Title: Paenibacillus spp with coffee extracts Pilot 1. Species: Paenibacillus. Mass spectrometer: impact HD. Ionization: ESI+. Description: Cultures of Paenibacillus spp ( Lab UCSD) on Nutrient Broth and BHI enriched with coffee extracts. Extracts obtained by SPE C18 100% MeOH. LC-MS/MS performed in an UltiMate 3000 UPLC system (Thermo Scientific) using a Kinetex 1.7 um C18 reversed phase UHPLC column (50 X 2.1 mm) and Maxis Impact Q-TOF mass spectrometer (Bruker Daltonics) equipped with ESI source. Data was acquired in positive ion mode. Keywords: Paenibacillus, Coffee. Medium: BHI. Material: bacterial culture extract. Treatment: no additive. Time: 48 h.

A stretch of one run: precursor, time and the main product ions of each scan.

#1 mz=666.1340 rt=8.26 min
380.2336,40% | 409.2600,40% | 447.2878,50% | 495.2596,70% | 551.3224,100% | 552.3243,43% | 607.3934,60% | 662.7819,59% | 663.1100,44% | 663.4515,47%

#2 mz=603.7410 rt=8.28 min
157.0926,2% | 172.9529,3% | 176.0390,2% | 240.9498,2% | 261.1094,1% | 519.2578,19% | 520.2600,7% | 601.3438,2% | 601.5310,3% | 603.7397,100%

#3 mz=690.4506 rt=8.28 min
667.4526,17% | 667.7864,19% | 668.1213,10% | 686.4398,8% | 686.7994,33% | 687.1345,100% | 687.4609,89% | 687.8031,31% | 688.1379,12% | 688.4500,11%

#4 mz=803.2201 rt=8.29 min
767.7795,14% | 768.0303,15% | 782.5390,13% | 782.7913,10% | 783.8777,13% | 784.2036,10% | 784.5328,10% | 799.5444,13% | 799.8796,9% | 803.2198,100%

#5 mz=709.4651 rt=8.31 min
663.4550,14% | 686.1295,15% | 686.8018,91% | 687.1355,100% | 687.4703,64% | 687.8051,32% | 706.1472,67% | 706.4835,78% | 706.8181,50% | 707.1534,21%

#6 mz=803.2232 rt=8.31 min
767.5287,8% | 767.7800,13% | 768.0293,11% | 782.2932,8% | 782.5410,11% | 782.7926,9% | 783.8793,8% | 784.5312,9% | 799.5405,15% | 803.2224,100%

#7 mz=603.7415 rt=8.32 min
64.9374,3% | 104.9592,3% | 176.0397,3% | 186.9707,7% | 214.9453,5% | 519.2597,31% | 520.2568,13% | 601.5626,5% | 603.7401,100%

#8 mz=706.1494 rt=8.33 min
551.3281,12% | 607.3900,11% | 663.4520,11% | 686.1308,13% | 686.4662,14% | 686.8024,91% | 687.1371,85% | 687.4724,59% | 687.8061,22% | 706.1481,100%

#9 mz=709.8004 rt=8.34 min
607.3912,14% | 686.8030,100% | 687.1371,95% | 687.4713,63% | 687.8054,27% | 706.1504,44% | 706.4845,91% | 706.8184,69% | 707.1539,30% | 707.4861,15%

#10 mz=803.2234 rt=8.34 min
767.5268,8% | 767.7832,13% | 768.0302,17% | 768.2795,8% | 782.2916,7% | 782.5383,13% | 782.7917,12% | 799.5450,10% | 799.8774,8% | 803.2227,100%

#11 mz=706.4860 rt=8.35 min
551.3278,7% | 607.3886,9% | 663.4549,8% | 686.1306,6% | 686.4642,7% | 686.8029,73% | 687.1373,74% | 687.4708,40% | 687.8069,16% | 706.4851,100%

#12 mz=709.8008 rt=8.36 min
663.4581,11% | 686.8032,92% | 687.1369,89% | 687.4714,52% | 687.8080,25% | 706.1522,50% | 706.4847,100% | 706.8193,67% | 707.1555,35% | 707.4831,17%

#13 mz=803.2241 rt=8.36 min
687.1339,6% | 767.5272,7% | 767.7836,18% | 768.0310,16% | 768.2815,11% | 779.8616,6% | 782.5441,14% | 782.7921,13% | 799.5453,10% | 803.2233,100%

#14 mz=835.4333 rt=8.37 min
685.4381,100% | 686.4410,43% | 687.4468,12% | 818.5632,2% | 832.9001,8% | 833.2347,11% | 833.5695,9% | 833.9021,4%

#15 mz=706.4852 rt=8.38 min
495.2625,3% | 551.3272,6% | 607.3927,8% | 663.4542,6% | 686.8022,59% | 687.1373,58% | 687.4716,36% | 687.8049,13% | 688.1436,5% | 706.4841,100%

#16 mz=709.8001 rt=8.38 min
686.8016,75% | 687.1362,69% | 687.4705,48% | 687.8060,17% | 688.1403,10% | 706.1501,53% | 706.4842,100% | 706.8186,75% | 707.1535,33% | 707.4836,16%

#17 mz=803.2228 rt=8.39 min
767.5222,7% | 767.7764,12% | 768.0286,7% | 768.2803,7% | 782.2898,6% | 782.5442,6% | 782.7938,8% | 783.0422,5% | 799.5416,8% | 803.2230,100%

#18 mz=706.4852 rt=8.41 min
551.3246,4% | 607.3927,5% | 663.4557,5% | 664.4568,3% | 686.8021,52% | 687.1357,53% | 687.4720,26% | 687.8057,10% | 688.1392,5% | 706.4842,100%

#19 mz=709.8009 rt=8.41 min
663.4550,8% | 686.8031,64% | 687.1367,69% | 687.4718,42% | 687.8055,19% | 706.1509,49% | 706.4842,100% | 706.8195,78% | 707.1531,34% | 707.4858,16%

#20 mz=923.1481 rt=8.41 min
685.4386,4% | 867.2585,5% | 900.9510,5% | 901.2797,8% | 901.6170,7% | 920.2937,5% | 920.6335,7% | 920.9615,7% | 921.2983,5% | 923.1465,100%

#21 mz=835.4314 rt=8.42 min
685.4385,100% | 686.4414,47% | 686.7990,3% | 687.4478,12% | 818.5522,2% | 832.9006,6% | 833.2306,7% | 833.5677,5% | 833.9027,3%

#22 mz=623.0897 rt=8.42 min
104.9581,1% | 157.0980,2% | 240.9487,2% | 371.2354,1% | 540.0059,1% | 603.7479,2% | 621.4286,1% | 623.0894,100%

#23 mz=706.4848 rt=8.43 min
495.2644,3% | 551.3257,4% | 607.3924,4% | 663.4561,4% | 686.8026,48% | 687.1361,48% | 687.4714,25% | 687.8062,11% | 688.1404,4% | 706.4845,100%

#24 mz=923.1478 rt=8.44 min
867.2567,5% | 900.9453,5% | 901.2816,8% | 901.6141,5% | 901.9488,4% | 920.2946,6% | 920.6282,9% | 920.9633,8% | 921.2968,5% | 923.1468,100%

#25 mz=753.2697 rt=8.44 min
88.0759,7% | 685.4376,100% | 686.4425,49% | 687.4506,12% | 706.1490,10% | 706.4840,8% | 750.1780,13% | 750.5128,15% | 750.8483,11% | 753.2694,39%

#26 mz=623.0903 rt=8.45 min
115.0444,1% | 157.0971,3% | 177.0957,1% | 215.1439,2% | 429.2808,1% | 540.0089,3% | 609.0710,2% | 621.4225,3% | 623.0898,100%

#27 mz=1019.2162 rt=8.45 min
996.3674,2% | 996.7004,2% | 998.6877,2% | 1015.7092,4% | 1016.0457,7% | 1016.3804,6% | 1016.7143,4% | 1017.0426,2% | 1017.7081,3% | 1019.2164,100%

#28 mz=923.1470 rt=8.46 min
685.4397,4% | 867.2615,4% | 900.9451,6% | 901.2803,5% | 901.6146,6% | 920.2925,7% | 920.6260,9% | 920.9609,7% | 921.2922,5% | 923.1472,100%

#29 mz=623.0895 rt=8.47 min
104.9568,1% | 186.9695,1% | 254.9643,1% | 429.2902,2% | 540.0063,2% | 619.6465,1% | 621.4239,3% | 623.0893,100%

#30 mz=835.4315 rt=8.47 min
685.4368,100% | 686.4401,43% | 687.1379,2% | 687.4464,13% | 706.4791,3% | 816.7929,2% | 832.8970,4% | 833.2338,6% | 833.5673,5% | 833.9014,3%

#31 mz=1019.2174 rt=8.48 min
901.6092,1% | 935.3033,3% | 997.0381,2% | 1015.7208,4% | 1016.0454,7% | 1016.3776,6% | 1016.7199,4% | 1017.0402,2% | 1017.6895,3% | 1019.2162,100%

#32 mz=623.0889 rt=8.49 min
104.9612,1% | 157.0949,3% | 177.0937,1% | 186.9714,1% | 254.9672,3% | 540.0002,2% | 608.7341,2% | 620.4409,1% | 621.4006,2% | 623.0883,100%

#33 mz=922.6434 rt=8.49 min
157.0953,3% | 866.9192,3% | 900.9424,4% | 901.2758,9% | 901.6144,7% | 901.9466,5% | 920.2953,10% | 920.6287,14% | 920.9614,12% | 922.6448,100%

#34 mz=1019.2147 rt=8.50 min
935.3072,2% | 996.3681,2% | 997.0416,2% | 1015.7104,4% | 1016.0425,9% | 1016.3724,8% | 1016.7146,5% | 1017.0438,4% | 1017.6949,3% | 1019.2140,100%

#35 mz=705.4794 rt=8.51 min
607.3885,6% | 663.4568,6% | 686.8018,85% | 687.1353,100% | 687.4701,49% | 687.8036,19% | 688.1373,6% | 702.1439,9% | 702.4770,6% | 705.4765,84%

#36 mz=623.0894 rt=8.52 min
99.0440,2% | 157.0956,3% | 186.9731,2% | 254.9624,2% | 540.0101,2% | 609.0688,2% | 620.3889,2% | 620.4440,2% | 621.4094,4% | 623.0880,100%

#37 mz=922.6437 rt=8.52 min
157.0954,3% | 867.2562,3% | 900.9426,6% | 901.2798,11% | 901.6121,8% | 901.9446,4% | 920.2906,10% | 920.6294,22% | 920.9609,17% | 922.6442,100%

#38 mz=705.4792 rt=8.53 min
607.3861,7% | 686.8013,94% | 687.1346,90% | 687.4709,46% | 687.8039,20% | 688.1394,6% | 701.8119,7% | 702.1411,10% | 703.4695,6% | 705.4763,100%

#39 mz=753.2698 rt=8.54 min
685.4376,45% | 686.4414,22% | 706.1497,46% | 706.4838,51% | 706.8177,25% | 707.1529,16% | 750.1771,26% | 750.5132,27% | 750.8484,17% | 753.2678,100%

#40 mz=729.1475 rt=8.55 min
685.4378,100% | 686.4407,51% | 687.4462,13% | 706.1500,28% | 706.4852,31% | 706.8184,16% | 707.1525,8% | 725.4970,10% | 725.8311,19% | 726.1646,16%

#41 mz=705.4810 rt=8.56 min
117.0590,7% | 447.2836,6% | 525.3484,6% | 663.4544,6% | 686.8018,68% | 687.1385,82% | 687.4710,44% | 687.8071,20% | 701.8143,6% | 705.4781,100%

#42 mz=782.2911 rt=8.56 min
767.5315,44% | 767.7788,57% | 768.0306,60% | 768.2816,30% | 778.7859,70% | 779.0371,59% | 779.2891,46% | 780.2719,40% | 780.5223,43% | 782.2905,100%

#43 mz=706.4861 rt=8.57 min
117.0591,1% | 389.2432,1% | 409.2574,1% | 467.3016,1% | 686.8029,10% | 687.1376,9% | 687.4719,5% | 687.8076,2% | 688.1378,1% | 706.4847,100%

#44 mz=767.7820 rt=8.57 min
685.4388,14% | 706.1475,12% | 706.4846,29% | 706.8185,21% | 707.1530,10% | 753.0176,10% | 753.2696,14% | 753.5214,17% | 764.8530,10% | 767.7806,100%

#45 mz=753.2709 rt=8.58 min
685.4377,45% | 686.4435,16% | 706.1512,54% | 706.4850,63% | 706.8193,35% | 707.1527,18% | 749.8388,15% | 750.1761,24% | 750.5126,22% | 753.2711,100%

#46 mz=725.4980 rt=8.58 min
685.4384,100% | 686.4407,46% | 687.4465,10% | 705.4783,4% | 705.8134,5% | 706.1503,28% | 706.4856,31% | 706.8182,19% | 707.1529,9% | 725.4975,37%

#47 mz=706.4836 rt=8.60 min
117.0595,1% | 389.2413,1% | 438.2827,1% | 679.4593,1% | 686.8020,5% | 687.1348,5% | 687.4679,3% | 687.8046,2% | 703.4590,1% | 706.4833,100%

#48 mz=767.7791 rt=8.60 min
685.4380,9% | 706.1468,18% | 706.4863,32% | 706.8162,23% | 707.1537,11% | 753.0178,10% | 753.2710,17% | 753.5179,16% | 753.7692,9% | 767.7782,100%

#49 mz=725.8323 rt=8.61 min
685.4368,100% | 686.4395,46% | 687.4418,10% | 705.4766,3% | 706.1497,42% | 706.4849,43% | 706.8185,24% | 707.1523,10% | 707.4863,5% | 725.8317,60%

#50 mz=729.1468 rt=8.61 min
685.4365,100% | 686.4400,55% | 706.1480,53% | 706.4839,59% | 706.8182,35% | 707.1514,17% | 725.4962,28% | 725.8313,59% | 726.1655,49% | 726.4984,24%

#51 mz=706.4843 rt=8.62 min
117.0596,1% | 409.2581,1% | 447.2860,1% | 467.3056,1% | 686.8024,3% | 687.1360,3% | 687.4725,2% | 687.8037,1% | 703.4562,1% | 706.4844,100%

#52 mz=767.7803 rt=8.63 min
685.4393,8% | 706.1480,19% | 706.4843,33% | 706.8171,22% | 707.1547,10% | 753.0153,10% | 753.2677,18% | 753.5185,12% | 753.7659,9% | 767.7792,100%

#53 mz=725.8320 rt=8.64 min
685.4371,100% | 686.4403,50% | 687.4445,12% | 705.4767,4% | 706.1499,56% | 706.4835,58% | 706.8177,35% | 707.1531,16% | 707.4831,7% | 725.8320,94%

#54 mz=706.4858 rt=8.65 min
389.2433,1% | 409.2604,1% | 438.2797,1% | 447.2899,1% | 559.5161,1% | 686.8028,2% | 687.1377,1% | 687.4695,1% | 704.4356,1% | 706.4850,100%

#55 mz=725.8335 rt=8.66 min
685.4382,98% | 686.4410,46% | 687.4435,10% | 705.8126,3% | 706.1501,59% | 706.4850,56% | 706.8198,37% | 707.1544,15% | 707.4839,6% | 725.8328,100%

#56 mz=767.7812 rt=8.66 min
685.4398,8% | 706.1489,20% | 706.4846,33% | 706.8206,29% | 707.1551,14% | 753.0195,7% | 753.2686,17% | 753.5211,14% | 753.7729,7% | 767.7798,100%

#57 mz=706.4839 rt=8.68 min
389.2397,1% | 409.2580,1% | 438.7822,1% | 447.2862,1% | 496.3242,1% | 679.4601,1% | 686.8046,1% | 687.1422,1% | 703.4274,1% | 706.4832,100%

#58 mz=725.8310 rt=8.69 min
685.4361,72% | 686.4402,38% | 687.4445,7% | 706.1489,48% | 706.4835,48% | 706.8174,30% | 707.1522,13% | 707.4867,5% | 722.2299,2% | 725.8309,100%

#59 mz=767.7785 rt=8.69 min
706.1487,21% | 706.4834,37% | 706.8168,29% | 707.1512,14% | 725.4940,7% | 725.8322,7% | 753.0179,9% | 753.2659,15% | 753.5172,13% | 767.7780,100%

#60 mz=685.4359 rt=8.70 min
685.4354,100% | 685.6981,1%
